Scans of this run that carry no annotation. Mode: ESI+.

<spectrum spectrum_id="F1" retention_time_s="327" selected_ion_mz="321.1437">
<mass>321.1447 319.1818 85.1020 194.9103 209.0133 258.8811 165.0170 109.0992 159.1138 241.2189 248.1362 235.1130 107.0838 203.9344 276.1279 209.1112 235.9530 289.1866 106.0647 291.1360 319.2283 271.1336 268.9098 268.2314 277.1706 151.0886 306.1337 161.0629</mass>
<relInt>100 16 16 15 15 15 15 15 14 13 12 11 11 11 11 10 10 9 9 9 9 9 8 7 6 5 4 3</relInt>
</spectrum>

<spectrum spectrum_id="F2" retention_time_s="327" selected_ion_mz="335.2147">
<mass>109.1013 325.1943 99.0794 245.1606 319.7832 251.1613 206.9640 248.2083 316.1209 226.1188 222.1708 290.1792 205.1926 273.1364 249.1436 333.1308 105.0322 277.1706 299.2054 259.0797 95.0578 112.0185 277.0811 294.1764 315.0955 333.2030 133.0154 330.6616</mass>
<relInt>100 92 91 91 87 84 83 81 81 80 77 75 72 70 69 69 66 66 66 64 62 62 59 58 53 52 50 50</relInt>
</spectrum>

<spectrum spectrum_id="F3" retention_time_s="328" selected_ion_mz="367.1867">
<mass>367.1884 365.2021 365.2326 365.1214 85.0661 355.1881 86.0990 302.1797 307.2799 365.2735 150.1285 212.0770 319.1104 209.1482 249.1368 257.1416 320.2633 165.1267 187.0905 191.1054 359.2581 203.0255 235.1248 111.0388 259.1593 347.1658 214.9064 343.1872</mass>
<relInt>100 31 21 18 15 13 13 12 11 11 11 11 11 11 10 10 10 10 10 10 10 10 9 9 9 9 9 9</relInt>
</spectrum>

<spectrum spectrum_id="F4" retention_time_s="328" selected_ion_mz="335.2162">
<mass>335.2176 143.0661 261.1399 315.1338 254.9728 165.0474 179.0661 314.1735 316.1380 209.1799 239.1488 123.0784 269.1802 214.9998 235.1004 239.1273 333.1446 333.1961 302.6920 125.1359 263.0667 288.1683</mass>
<relInt>100 21 21 21 21 20 19 19 19 18 16 15 14 13 13 12 12 12 11 10 9 7</relInt>
</spectrum>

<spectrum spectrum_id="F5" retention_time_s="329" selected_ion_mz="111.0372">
<mass>88.0191 97.0240 100.0085 88.9984 97.0060 79.0162 98.9603 100.0324 106.0338 89.0209 99.9647</mass>
<relInt>100 91 85 77 76 74 70 48 35 18 18</relInt>
</spectrum>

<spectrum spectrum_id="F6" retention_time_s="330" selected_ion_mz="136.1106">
<mass>136.1111 117.9574</mass>
<relInt>100 8</relInt>
</spectrum>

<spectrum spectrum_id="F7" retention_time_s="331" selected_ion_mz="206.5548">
<mass>105.0322 195.0497 184.1879 178.9979 196.0470 160.9886 125.9901 185.0195 84.9598 114.0881 169.0968 204.0531 194.9658 194.9019 106.0409 181.9999 161.9836 198.0039 179.9994 197.0132 161.1336 141.1516 180.9917 196.1125 193.1886 195.0214 77.0307 203.1819</mass>
<relInt>100 72 26 25 24 18 13 12 12 12 12 12 12 11 11 11 10 10 10 9 9 9 8 8 7 7 7 7</relInt>
</spectrum>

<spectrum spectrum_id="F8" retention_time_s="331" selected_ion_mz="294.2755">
<mass>294.2778 187.1208 85.1048 113.0932 183.1913 97.0670 105.0362 273.0673 251.1644 265.2430 181.1712 177.1566 195.1743 222.2093 149.0625 165.1628 182.1610 123.0808 253.1111 273.1396 90.9733 179.0983 189.1764 196.2100 193.0945 125.1339 95.0481 128.1057</mass>
<relInt>100 20 18 18 16 15 15 15 15 14 14 14 14 13 13 13 13 13 13 12 12 12 12 12 11 11 10 10</relInt>
</spectrum>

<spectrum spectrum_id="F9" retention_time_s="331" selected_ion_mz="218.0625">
<mass>105.0327 195.0476 160.9897 179.0013 215.0220 207.0575 204.0546 186.0444 197.0114 106.0380 197.0417 205.0985 196.0445 177.0398 177.1010 178.1052 147.9783 198.9656 208.0648 196.1222 162.0114 178.9279 211.0670 162.9755 205.1227 105.0566 164.9787 206.0544</mass>
<relInt>100 85 41 39 24 17 17 17 12 11 7 7 7 7 7 7 7 6 6 6 6 6 6 5 5 5 5 5</relInt>
</spectrum>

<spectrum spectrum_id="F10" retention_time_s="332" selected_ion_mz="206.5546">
<mass>105.0332 195.0487 178.9970 197.0096 77.0813 164.9888 204.0531 184.1825 197.0471 83.0825 106.0359 105.0157 123.1205 198.0598 160.9925 200.9947 147.0814 121.1037 135.1100 180.0023 84.9597 189.1270 106.8470 131.0030 167.0685 194.9351</mass>
<relInt>100 80 42 34 26 21 21 20 20 19 19 18 17 17 17 16 15 15 14 13 13 13 11 11 9 5</relInt>
</spectrum>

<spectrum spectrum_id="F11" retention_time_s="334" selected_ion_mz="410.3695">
<mass>410.3722 376.3149 377.3271 333.3144 348.3265 393.3520 321.3108 137.1279 338.3386 175.1490 349.3250 359.2021 358.3124 331.2046 332.1869 208.2141 331.3350 353.6524 183.0296 250.2537 277.1738 351.2014 173.1425 196.2100 211.0965 340.3456 408.3738 139.1184</mass>
<relInt>100 25 17 13 12 11 10 9 9 8 8 8 8 8 8 7 7 7 6 6 6 6 6 6 6 6 6 6</relInt>
</spectrum>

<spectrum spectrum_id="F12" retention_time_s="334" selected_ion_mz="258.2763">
<mass>258.2772 111.0851 231.0444 113.0593 97.1012 125.0916 117.0944 202.9918 126.0953 238.1407 197.2317 99.0793 171.0746 153.0890 241.2096 185.1142 172.0313 217.0478 240.2276</mass>
<relInt>100 20 20 17 17 17 16 16 16 16 15 13 13 13 9 9 8 5 4</relInt>
</spectrum>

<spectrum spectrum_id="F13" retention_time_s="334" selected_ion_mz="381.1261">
<mass>381.1295 379.2418 360.2590 169.1071 165.1295 244.1021 149.0576 284.0952 337.1348 362.2715 151.1033 180.1119 379.1956 125.1027 370.1974 333.1379 346.2436 228.0652 365.1295 363.1736 263.0736 310.1829 351.1567 253.2156 82.9411 337.1714 360.1533 171.1110</mass>
<relInt>100 60 28 26 24 24 24 23 23 23 21 21 21 20 20 19 19 18 17 17 17 17 17 16 16 16 16 16</relInt>
</spectrum>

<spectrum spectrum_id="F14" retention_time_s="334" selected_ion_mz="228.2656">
<mass>228.2681 151.0397 95.0850 187.1289 105.0342 127.1075 169.1640 125.0961 175.1464 186.9737 218.1701</mass>
<relInt>100 9 6 6 5 4 4 4 4 4 3</relInt>
</spectrum>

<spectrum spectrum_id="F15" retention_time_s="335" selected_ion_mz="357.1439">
<mass>357.1480 355.1512 142.9380 314.1880 173.1134 339.2608 355.3049 139.1370 333.1484 143.0708 231.2045 332.2035 147.0257 313.1761 105.0707 185.1546 164.1181 245.1103 293.2005 144.9361 167.0993 249.1746 302.1037 341.1918 91.0567 159.0031 352.1527 276.2068</mass>
<relInt>100 61 37 21 18 14 13 13 13 11 11 11 10 10 10 9 9 9 9 8 8 8 8 8 8 8 8 8</relInt>
</spectrum>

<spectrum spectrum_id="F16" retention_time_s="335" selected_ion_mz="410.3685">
<mass>410.3735 376.3197 393.3342 207.1755 306.1959 371.1581 350.3437 163.1074 81.0720 323.3588 348.3253 97.1041 368.1663 369.1522 377.1410 367.3571 251.1546 170.1463 377.3177 107.0342 355.1694 372.1562 328.1578 210.1915 367.1855 265.2372 267.0457 339.3471</mass>
<relInt>100 42 22 21 19 18 17 17 14 14 14 13 13 13 13 12 12 12 12 12 12 12 11 11 11 11 11 11</relInt>
</spectrum>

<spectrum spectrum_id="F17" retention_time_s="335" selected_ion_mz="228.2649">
<mass>228.2658 202.1474 135.1353 135.0497 153.1282 149.1328 144.1250 151.0321 121.9637 211.1621 105.0341 209.1540 200.9664 109.0970 114.0879 127.1073 183.9703 217.0739 198.0988 175.1462 210.9539 208.0990 162.9600 92.9601</mass>
<relInt>100 10 10 9 9 8 8 8 7 7 7 7 7 6 6 6 6 5 5 5 5 4 4 3</relInt>
</spectrum>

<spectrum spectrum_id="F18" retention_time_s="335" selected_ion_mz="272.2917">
<mass>272.2939 240.1101 217.1912 194.8739 137.0974 245.1321 95.0829 76.0451 99.0772 225.0692 247.9697 123.1137 235.2133 155.1048 147.1151 261.1143 186.9544</mass>
<relInt>100 22 16 15 14 14 14 12 12 12 10 10 10 10 7 4 4</relInt>
</spectrum>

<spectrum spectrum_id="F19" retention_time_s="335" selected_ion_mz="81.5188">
<mass>80.0181 79.0189 79.8028</mass>
<relInt>100 79 39</relInt>
</spectrum>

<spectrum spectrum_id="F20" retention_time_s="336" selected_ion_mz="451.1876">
<mass>369.1413 351.1293 428.1772 385.1255 387.1535 405.1624 423.1599 423.1906 223.9748 430.1285 371.2642 175.0250 245.1446 181.0450 243.1636 321.2186 303.1597 307.1474 227.1131 238.2203 412.1838 185.0977 255.9430 140.0729 177.1246 300.8769 367.1053 376.1599</mass>
<relInt>100 97 78 58 56 54 49 46 40 39 38 38 38 37 36 36 35 35 34 34 34 34 34 33 33 33 32 32</relInt>
</spectrum>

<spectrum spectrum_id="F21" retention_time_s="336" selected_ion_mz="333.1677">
<mass>253.2141 314.3006 246.0709 149.0588 150.0636 163.1837 193.1385 316.2619 254.2134 107.0525 325.0646 122.0846 235.1218 275.1956 107.0857 293.1744 148.9918 195.0878 105.0299 315.2717 104.0065 254.0838 285.2870 315.1162 315.1869 207.1039 256.1022 255.2971</mass>
<relInt>100 20 12 12 12 11 11 11 11 10 10 10 10 10 9 9 9 9 9 9 8 8 7 7 7 7 6 6</relInt>
</spectrum>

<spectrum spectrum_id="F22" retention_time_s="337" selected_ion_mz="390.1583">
<mass>367.1450 287.1888 201.1458 243.1636 333.1484 385.1689 125.0943 371.2413 241.1451 269.1822 368.1494 149.0186 349.1392 285.1660 295.1496 305.2030 299.0741 263.0862 154.0976 203.1532 297.1566 329.1825 202.1588 209.1219 227.1305 202.9677 228.1281 265.0720</mass>
<relInt>100 63 55 44 35 35 31 30 30 29 29 27 24 23 21 20 20 19 18 18 18 18 17 17 17 17 17 17</relInt>
</spectrum>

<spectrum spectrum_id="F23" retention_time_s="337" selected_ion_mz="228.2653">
<mass>228.2681 198.1324 155.9859 186.9517 204.9728 186.9735 171.0952 184.1647 105.0368 197.9364 146.9606 215.0699 122.0428 203.0171 216.0897 89.0566 219.2227 225.1080 125.0914 220.1932 124.0031 163.9600 208.0129 170.9885 219.1048</mass>
<relInt>100 22 20 20 20 19 18 18 17 16 15 15 14 13 13 13 13 13 12 12 12 11 11 10 5</relInt>
</spectrum>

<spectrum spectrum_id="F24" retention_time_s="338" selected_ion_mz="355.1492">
<mass>355.1520 142.9372 331.1940 313.1830 95.0791 275.1908 243.2073 201.1500 105.0729 299.1226 280.1472 289.1424 99.0753 97.1003 211.0524 202.1448 229.1364 314.1456 281.2442 153.0864 303.2535 312.1909 85.0992 159.0108 227.1283 200.0675 215.1693 310.6772</mass>
<relInt>100 26 16 11 9 7 6 5 5 5 5 5 5 5 5 5 5 5 4 4 4 4 4 4 4 4 4 4</relInt>
</spectrum>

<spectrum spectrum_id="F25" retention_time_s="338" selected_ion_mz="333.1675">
<mass>253.2129 254.2127 95.0830 91.0540 301.1603 322.6902 149.0605 308.6843 180.1812 150.0701 314.1598 289.1594 199.0582 313.1869 331.1573 157.1066 281.2709 266.7956 270.1904 141.1255 151.1179 261.1016 314.1844 331.1935 226.9604 240.8418 245.0731 207.0010</mass>
<relInt>100 25 15 13 13 12 12 11 10 10 10 8 8 8 8 8 8 7 7 7 7 7 7 6 6 6 6 6</relInt>
</spectrum>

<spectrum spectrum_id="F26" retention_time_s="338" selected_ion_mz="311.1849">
<mass>85.1002 99.1139 142.9960 295.2232 294.2119 113.1291 111.0767 305.1418 127.1523 161.1335 169.1994 138.0944 145.0992 278.7000 181.1282 125.1004 259.2044 290.1484 224.1805 137.1348 268.2673 81.0649 85.0074 213.1974 269.1119 273.1526 113.0931 236.0751</mass>
<relInt>100 69 54 52 46 41 39 38 37 35 34 34 33 32 31 30 29 29 29 28 28 27 27 27 27 27 27 26</relInt>
</spectrum>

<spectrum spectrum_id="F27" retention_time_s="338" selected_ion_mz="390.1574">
<mass>367.1463 385.1528 349.1291 225.1510 253.2140 227.1274 376.1410 261.1753 241.1451 388.2136 305.1956 350.1454 371.2473 247.1400 245.1386 259.2141 279.1708 321.1404 329.1684 241.1044 368.1642 372.2410 196.1012 226.1456 306.1474 278.2118 388.3391 217.1444</mass>
<relInt>100 65 48 40 39 38 37 36 30 30 29 29 29 25 24 24 24 23 23 23 23 23 21 20 20 19 19 19</relInt>
</spectrum>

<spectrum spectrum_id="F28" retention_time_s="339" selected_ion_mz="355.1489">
<mass>355.1513 313.1769 353.2315 331.1890 240.1661 123.0808 142.9386 353.1968 97.0945 170.1959 205.9317 245.2261 295.1755 302.1562 310.1585 183.0486 217.1593 314.1869 319.1792 344.6975 195.1049 251.0667 275.1935 97.0670 313.3211 196.1766 282.2734 119.0820</mass>
<relInt>100 15 10 7 5 5 4 4 4 4 4 4 4 4 4 4 4 4 4 4 3 3 3 3 3 3 3 3</relInt>
</spectrum>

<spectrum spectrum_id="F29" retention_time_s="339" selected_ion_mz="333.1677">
<mass>253.2144 333.1652 254.2198 321.2014 97.0317 149.0598 150.0654 299.1401 243.2106 153.0915 253.2498 299.1160 203.1706 302.1354 163.0797 313.1238 201.1784 227.1976 331.1942 135.0523 269.1481 123.1206 324.8284 239.2386 218.0871 254.7128 313.2295 259.2432</mass>
<relInt>100 27 26 23 19 19 18 17 17 16 16 16 15 15 14 14 13 13 13 12 12 12 12 12 10 8 8 7</relInt>
</spectrum>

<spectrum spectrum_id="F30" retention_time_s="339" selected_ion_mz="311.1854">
<mass>309.1359 85.1014 99.0794 249.0714 95.0540 151.0764 277.2299 246.1370 289.1562 266.0956 95.0831 195.0715 111.1146 127.1453 99.1111 121.0600 268.2682 295.2234 93.0716 229.0764 293.2125 275.1862 309.2058 143.1116 171.1215 265.2507 113.1314 293.1158</mass>
<relInt>100 75 61 54 46 46 43 42 42 41 40 40 39 39 38 38 38 38 37 35 32 31 31 30 29 27 25 24</relInt>
</spectrum>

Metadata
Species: Homo sapiens
Mass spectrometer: maXis
Study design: Molecular traces left on hands and phones were sampled from volunteers, repeated 4 months after a first collection. The study asks how stable personal skin and lifestyle chemistry is on hands and phones over time.
Sample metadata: material: hand skin swab; method: maXis Impact, ESI positive; extract: ethanol-water (1:1); time: 4 months after first collection (Time2)
Title: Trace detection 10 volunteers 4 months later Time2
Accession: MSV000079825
